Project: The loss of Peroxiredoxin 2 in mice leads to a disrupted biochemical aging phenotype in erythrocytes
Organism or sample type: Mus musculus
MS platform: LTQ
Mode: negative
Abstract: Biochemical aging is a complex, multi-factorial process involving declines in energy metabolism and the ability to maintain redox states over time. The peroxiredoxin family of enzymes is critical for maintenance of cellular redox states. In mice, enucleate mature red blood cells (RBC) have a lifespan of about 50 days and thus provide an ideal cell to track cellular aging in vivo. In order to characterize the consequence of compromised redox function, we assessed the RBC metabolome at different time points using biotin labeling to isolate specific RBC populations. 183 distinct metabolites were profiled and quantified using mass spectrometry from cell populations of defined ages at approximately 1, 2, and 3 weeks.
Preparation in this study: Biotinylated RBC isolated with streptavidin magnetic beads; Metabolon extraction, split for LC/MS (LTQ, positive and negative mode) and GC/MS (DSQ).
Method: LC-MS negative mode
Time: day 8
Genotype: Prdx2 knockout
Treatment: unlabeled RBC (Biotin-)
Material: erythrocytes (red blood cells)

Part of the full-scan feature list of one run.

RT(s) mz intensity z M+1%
324 253.3 5.5e5 - -
324 271.4 4.2e4 1 20
324 531.3 3.1e4 - -
324 489.3 2.2e4 - -
324 305.3 1.2e5 1 19
324 366.8 7.1e4 1 27
324 270.5 5.4e4 - -
325 241.3 7.2e5 1 19
325 481.3 4.2e5 1 34
325 327.2 3.9e5 1 23
325 343.2 4.0e4 - -
325 372.7 3.4e4 - -
325 513.2 2.6e4 - -
325 287.1 2.3e4 - -
325 303.3 1.5e6 1 22
325 364.2 2.8e4 - -
325 606.9 2.5e4 - -
325 630.9 2.4e4 - -
325 350.1 1.7e4 - -
326 279.3 1.1e6 1 18
326 339.2 1.7e5 1 22
326 325.1 7.7e4 - -
326 439.3 3.6e4 - -
326 394.4 2.8e4 - -
326 590.5 2.1e4 1 54
326 440.3 1.8e4 - -
326 106.5 7.7e4 - -
326 349.1 2.7e4 - -
326 315.2 2.3e4 - -
326 367.2 2.2e4 1 38
327 345.3 2.9e5 - -
327 267.3 1.0e5 1 16
327 330.6 5.4e4 - -
327 471.3 4.5e4 1 30
327 329.3 1.4e5 - -
327 381.0 3.1e4 - -
327 509.4 2.8e4 - -
327 860.0 2.8e4 - -
327 291.2 1.8e4 - -
328 517.5 4.3e4 - -
328 288.9 4.1e4 - -
328 355.4 2.2e4 - -
328 286.5 1.0e6 1 15
328 489.3 2.2e5 1 27
328 285.5 2.2e5 - -
328 221.2 6.3e4 1 14
328 284.4 5.8e4 - -
328 381.3 2.7e4 - -
328 380.5 2.5e4 - -
328 830.3 4.5e5 1 55
328 305.3 1.6e5 1 25
328 229.2 3.9e4 - -
328 522.3 2.8e4 1 52
328 113.1 2.5e4 - -
329 718.6 2.2e4 - -
329 542.2 2.1e4 - -
329 252.4 2.1e4 - -
329 650.6 1.8e4 - -
329 255.3 9.9e6 1 16
329 473.4 1.5e6 1 29
329 510.9 5.6e5 1 24
329 301.0 2.7e5 1 19
329 534.6 2.2e5 - -
329 353.3 3.4e4 - -
329 402.3 2.7e4 - -
330 300.4 6.0e4 - -
330 333.4 2.7e4 - -
330 423.3 2.5e4 1 32
330 232.3 1.2e5 1 21
330 347.4 2.9e4 - -
330 198.2 2.2e4 - -
331 281.3 2.7e6 1 19
331 327.0 1.0e5 1 20
331 403.4 7.8e4 1 38
331 563.0 6.0e4 - -
331 243.3 2.9e4 - -
331 135.1 2.9e4 - -
331 561.6 2.0e4 - -
331 316.8 2.4e4 - -
331 562.5 2.1e4 - -
331 632.9 1.7e4 - -
331 351.3 1.9e5 1 25
331 297.3 5.5e4 - -
331 845.7 1.9e4 - -
332 331.3 4.5e5 1 24
332 269.3 3.6e5 1 16
332 106.1 2.0e4 - -
332 559.5 4.8e4 - -
332 246.2 4.6e4 1 23
332 759.6 4.1e4 1 57
332 359.3 3.0e4 - -
332 299.3 2.7e4 - -
332 620.6 2.5e4 - -
332 875.6 2.4e4 - -
332 789.5 2.3e4 - -
332 348.3 1.8e4 - -
332 341.3 1.7e4 - -
333 302.5 4.0e5 1 19
333 301.5 9.8e4 - -
333 445.4 1.5e5 1 41
333 860.1 5.2e4 - -
333 846.3 3.1e4 - -
333 248.3 1.0e5 1 18
333 307.3 9.0e4 1 20
334 405.5 2.4e4 - -
334 872.4 1.7e4 - -
334 524.3 4.1e4 1 31
334 295.4 2.4e4 - -
334 205.2 4.3e5 1 17
334 500.3 1.6e5 1 29
334 648.6 3.4e4 - -
334 339.4 2.6e4 - -
334 883.5 1.8e4 - -
335 847.2 2.9e4 - -
335 314.5 2.7e4 - -
335 763.2 1.7e4 - -
335 518.5 2.8e4 1 46
335 560.6 2.6e4 - -
335 855.9 2.4e4 - -
336 884.0 3.7e4 1 86
336 861.1 2.9e4 - -
336 394.3 2.6e4 1 33
337 311.3 6.9e4 1 18
337 532.1 4.0e4 - -
337 485.3 1.7e4 - -
337 637.5 5.5e6 1 31
337 364.2 8.7e5 1 27
337 635.5 7.4e5 - -
337 363.3 3.0e5 - -
337 362.3 6.0e4 - -
337 660.1 4.8e4 - -
337 664.1 4.7e4 - -
337 379.1 3.9e4 - -
337 184.1 3.9e4 - -
337 659.3 3.5e4 - -
337 377.2 1.9e4 - -
337 493.6 1.8e4 1 32
337 318.6 2.7e7 1 20
337 317.7 7.9e6 - -
337 636.5 2.9e6 - -
337 316.8 1.0e6 - -
337 634.5 2.1e5 - -
337 806.4 1.5e5 1 50
337 315.7 1.3e5 - -
337 500.4 1.0e5 1 52
337 362.6 9.2e4 - -
337 650.6 7.7e4 1 63
337 764.4 5.8e4 1 46
337 416.3 3.8e4 - -
337 402.4 3.4e4 - -
337 407.6 2.7e4 - -
337 766.7 2.6e4 - -
337 722.3 2.6e4 - -
337 433.1 2.4e4 - -
337 443.4 2.4e4 - -
337 415.5 2.1e4 - -
337 440.4 2.0e4 - -
337 842.1 1.9e4 - -
337 99.3 1.8e4 - -
337 482.5 1.8e4 - -
338 633.7 2.8e4 - -
338 146.1 1.9e4 - -
338 104.3 1.9e4 - -
338 151.1 3.0e4 - -
338 664.5 2.9e4 1 37
338 663.5 1.8e4 - -
338 602.3 2.3e5 1 36
338 469.1 3.7e4 1 32
338 860.3 3.0e4 - -
338 328.4 1.7e4 - -
339 328.9 2.1e5 1 23
339 185.1 3.3e4 - -
339 476.4 3.1e4 - -
339 417.3 2.2e4 - -
339 169.2 1.9e4 - -
339 283.3 6.2e6 1 18
339 567.0 2.8e5 1 44
339 566.3 1.0e5 - -
339 908.0 2.1e4 - -
339 381.0 1.7e4 - -
340 372.6 1.8e4 - -
340 860.1 3.9e4 - -
340 886.1 2.5e4 - -
340 311.3 2.3e4 - -
340 871.2 2.1e4 - -
340 405.4 2.0e4 - -
340 856.8 1.9e4 - -
340 855.7 1.9e4 - -
341 227.2 3.2e4 - -
341 106.9 7.7e4 - -
341 309.4 5.0e4 1 32
341 198.1 2.1e4 - -
341 835.6 2.0e4 - -
342 496.7 8.4e4 1 21
342 453.3 3.4e4 1 38
342 870.2 3.1e4 - -
342 469.2 2.6e4 1 35
342 856.5 2.4e4 - -
342 513.4 1.9e4 - -
342 746.7 1.8e4 - -
